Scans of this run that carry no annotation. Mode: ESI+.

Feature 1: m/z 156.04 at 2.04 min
strong (>30%): 156.0420
medium (5-30%): 113.9651 116.9669 130.0630 139.9822

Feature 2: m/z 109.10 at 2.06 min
strong (>30%): 109.0650 109.1013
medium (5-30%): 109.0760

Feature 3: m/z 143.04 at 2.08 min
strong (>30%): 120.0236
medium (5-30%): 101.9503 102.0131 113.9640 114.9655 116.9665 117.9662 125.0962
weak (<5%): 101.0713 107.0859 118.9627 119.9611 140.9819

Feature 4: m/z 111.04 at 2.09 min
strong (>30%): 111.0442 111.0808

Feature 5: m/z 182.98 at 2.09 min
strong (>30%): 113.9639
medium (5-30%): 105.0337 131.9743 141.9587 141.9774 159.9690
weak (<5%): 116.9663 139.9821 155.9745

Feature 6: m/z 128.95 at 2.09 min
strong (>30%): 111.0804 128.9509
medium (5-30%): 101.0600 111.1173

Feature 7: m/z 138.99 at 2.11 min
strong (>30%): 115.9702
medium (5-30%): 121.0285
weak (<5%): 114.9711 121.1014

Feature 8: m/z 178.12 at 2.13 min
strong (>30%): 119.0494 178.1224
medium (5-30%): 154.9415 172.9526
weak (<5%): 104.9961 150.0260 154.9689

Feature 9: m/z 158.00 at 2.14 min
strong (>30%): 106.9922 125.0026
weak (<5%): 102.0917 111.9685 158.0030

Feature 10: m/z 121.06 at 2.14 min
strong (>30%): 115.9701
medium (5-30%): 105.0448
weak (<5%): 103.1195 105.0699

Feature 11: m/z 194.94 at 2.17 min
strong (>30%): 194.9433
medium (5-30%): 176.9331 177.1634
weak (<5%): 107.0856 109.9590 136.0472 177.0906

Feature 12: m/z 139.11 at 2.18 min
strong (>30%): 115.9702
medium (5-30%): 116.9661 121.0286 139.1115
weak (<5%): 113.9639 114.9713 121.1011

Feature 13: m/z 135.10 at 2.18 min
strong (>30%): 107.0858
medium (5-30%): 105.0703 107.0494
weak (<5%): 109.0651

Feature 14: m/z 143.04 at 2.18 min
strong (>30%): 120.0236
medium (5-30%): 101.9502 102.0133 113.9636 114.9645 116.9664 117.9664 125.0961
weak (<5%): 107.0861 118.9626 119.9607

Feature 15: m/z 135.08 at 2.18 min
strong (>30%): 107.0857 135.0804
medium (5-30%): 105.0703 107.0492
weak (<5%): 117.0702

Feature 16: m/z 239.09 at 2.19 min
strong (>30%): 192.9479 200.9184 239.0891
medium (5-30%): 105.0340 210.9587 215.9642 218.9285

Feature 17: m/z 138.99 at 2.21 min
strong (>30%): 115.9702
medium (5-30%): 121.0285
weak (<5%): 114.9710 121.1013

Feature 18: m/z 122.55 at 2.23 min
strong (>30%): 116.9664 117.9662
medium (5-30%): 105.0339
weak (<5%): 100.0247 118.0616

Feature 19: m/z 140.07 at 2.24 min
strong (>30%): 116.9663
medium (5-30%): 140.0681

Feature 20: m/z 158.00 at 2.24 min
strong (>30%): 106.9922 125.0026
weak (<5%): 102.0918 158.0033

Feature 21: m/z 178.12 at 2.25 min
strong (>30%): 178.1224
medium (5-30%): 118.0654 119.0491 150.0263 154.9416 172.9529
weak (<5%): 120.0592 136.9310 154.9695

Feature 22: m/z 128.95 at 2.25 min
strong (>30%): 111.0807 128.9510
medium (5-30%): 101.0601 114.9722

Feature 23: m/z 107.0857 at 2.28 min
strong (>30%): 105.0701 107.0858
medium (5-30%): 105.0452

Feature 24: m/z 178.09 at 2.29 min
strong (>30%): 118.0653
medium (5-30%): 119.0493 154.9417 172.9525
weak (<5%): 150.0264

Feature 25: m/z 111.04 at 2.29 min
strong (>30%): 111.0440 111.0807
weak (<5%): 109.8424

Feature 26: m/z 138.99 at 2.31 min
strong (>30%): 115.9702
medium (5-30%): 121.0284
weak (<5%): 114.9708 121.1014

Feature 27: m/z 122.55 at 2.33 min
strong (>30%): 116.9663 117.9662
medium (5-30%): 100.0246
weak (<5%): 105.0340

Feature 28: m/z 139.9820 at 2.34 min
strong (>30%): 116.9663 139.9820

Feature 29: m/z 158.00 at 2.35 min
strong (>30%): 106.9922 125.0026
weak (<5%): 102.0915 111.9687 158.0029

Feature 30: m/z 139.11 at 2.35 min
strong (>30%): 115.9702
medium (5-30%): 116.9661 121.0285 139.1115
weak (<5%): 121.1013

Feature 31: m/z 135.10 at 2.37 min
strong (>30%): 107.0857
medium (5-30%): 105.0699 107.0492
weak (<5%): 103.1360

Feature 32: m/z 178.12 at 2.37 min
strong (>30%): 178.1224
medium (5-30%): 119.0493 154.9415 172.9521
weak (<5%): 154.9693

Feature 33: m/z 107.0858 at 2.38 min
strong (>30%): 105.0698 107.0858

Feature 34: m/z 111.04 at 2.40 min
strong (>30%): 111.0443 111.0807

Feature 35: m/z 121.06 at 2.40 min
strong (>30%): 115.9701
medium (5-30%): 105.0704 116.9661
weak (<5%): 105.0452 111.8740 118.0099

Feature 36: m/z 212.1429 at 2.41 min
strong (>30%): 212.1430
medium (5-30%): 120.0809 181.1011
weak (<5%): 201.9192 203.0558

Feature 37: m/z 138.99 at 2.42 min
strong (>30%): 115.9702
medium (5-30%): 121.0286
weak (<5%): 113.9638 114.9709 121.1012

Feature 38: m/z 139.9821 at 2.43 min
strong (>30%): 116.9663 139.9820

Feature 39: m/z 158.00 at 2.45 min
strong (>30%): 106.9922 125.0026
medium (5-30%): 158.0029
weak (<5%): 102.0918 111.9685

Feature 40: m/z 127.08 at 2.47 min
strong (>30%): 109.0650 109.1015 116.9662
medium (5-30%): 102.9703

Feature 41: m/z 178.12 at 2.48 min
strong (>30%): 178.1224
medium (5-30%): 119.0491 154.9418 172.9521
weak (<5%): 103.8811 123.8315 136.9308 145.0641

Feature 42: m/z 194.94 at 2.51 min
strong (>30%): 194.9435
medium (5-30%): 163.0755 176.9326 177.1640
weak (<5%): 107.0855 109.9589 121.1020 135.0437 136.0472 167.0715 171.9760 177.0904

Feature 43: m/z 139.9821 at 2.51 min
strong (>30%): 116.9663 139.9821

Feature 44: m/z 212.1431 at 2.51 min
strong (>30%): 212.1431
medium (5-30%): 120.0808 181.1009
weak (<5%): 125.1573 201.9171

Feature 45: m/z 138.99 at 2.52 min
strong (>30%): 115.9702
medium (5-30%): 121.0286 121.1014
weak (<5%): 114.9709

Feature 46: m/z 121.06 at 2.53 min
strong (>30%): 115.9701
medium (5-30%): 105.0700

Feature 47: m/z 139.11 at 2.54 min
strong (>30%): 115.9702
medium (5-30%): 116.9660 121.0285 139.1116
weak (<5%): 113.9640 114.9710 121.1014

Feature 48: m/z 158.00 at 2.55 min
strong (>30%): 106.9922 125.0026
weak (<5%): 102.0916 158.0025

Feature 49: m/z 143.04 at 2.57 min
strong (>30%): 120.0237
medium (5-30%): 101.9501 102.0132 114.9654 125.0964
weak (<5%): 101.0711 107.0859 113.9640 117.9661 119.9607

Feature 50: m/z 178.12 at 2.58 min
strong (>30%): 178.1225
medium (5-30%): 119.0493 154.9413 154.9691 172.9523
weak (<5%): 136.9310 150.0271 153.0564

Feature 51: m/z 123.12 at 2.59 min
strong (>30%): 116.9660 117.9663 123.1168
medium (5-30%): 100.0246 105.0337

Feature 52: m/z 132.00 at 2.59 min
strong (>30%): 113.9639 122.0193
weak (<5%): 104.0088 115.9643

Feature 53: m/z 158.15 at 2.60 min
strong (>30%): 106.9922 125.0026
medium (5-30%): 102.0918 158.1537

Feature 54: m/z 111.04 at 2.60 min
strong (>30%): 106.7285

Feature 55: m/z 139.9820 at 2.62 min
strong (>30%): 116.9663 139.9820

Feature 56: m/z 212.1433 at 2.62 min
strong (>30%): 181.1011 212.1431
medium (5-30%): 120.0813
weak (<5%): 113.9765 116.9380 201.9181

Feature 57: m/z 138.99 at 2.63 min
strong (>30%): 115.9702
medium (5-30%): 121.0285
weak (<5%): 114.9709 121.1011

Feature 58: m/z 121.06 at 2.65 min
strong (>30%): 115.9702
medium (5-30%): 105.0701

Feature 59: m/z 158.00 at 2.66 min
strong (>30%): 106.9922 125.0026
weak (<5%): 102.0914 158.0027

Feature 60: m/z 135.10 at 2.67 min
strong (>30%): 107.0858
medium (5-30%): 105.0700 107.0496
weak (<5%): 109.0650

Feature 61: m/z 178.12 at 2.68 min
strong (>30%): 119.0492 178.1225
medium (5-30%): 154.9414 154.9696 172.9522
weak (<5%): 127.9427 136.9315 138.9708 150.0268

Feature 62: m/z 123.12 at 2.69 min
strong (>30%): 100.0248 116.9665 117.9662 123.1168
medium (5-30%): 105.0338

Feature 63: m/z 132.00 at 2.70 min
strong (>30%): 113.9639 122.0194
medium (5-30%): 104.0088

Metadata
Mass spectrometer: qExactive
This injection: run type: blank; method: C18 reversed phase, positive mode, QExactive, data-dependent MS/MS
Dataset: Fermentation Festival Samples GNPS
MassIVE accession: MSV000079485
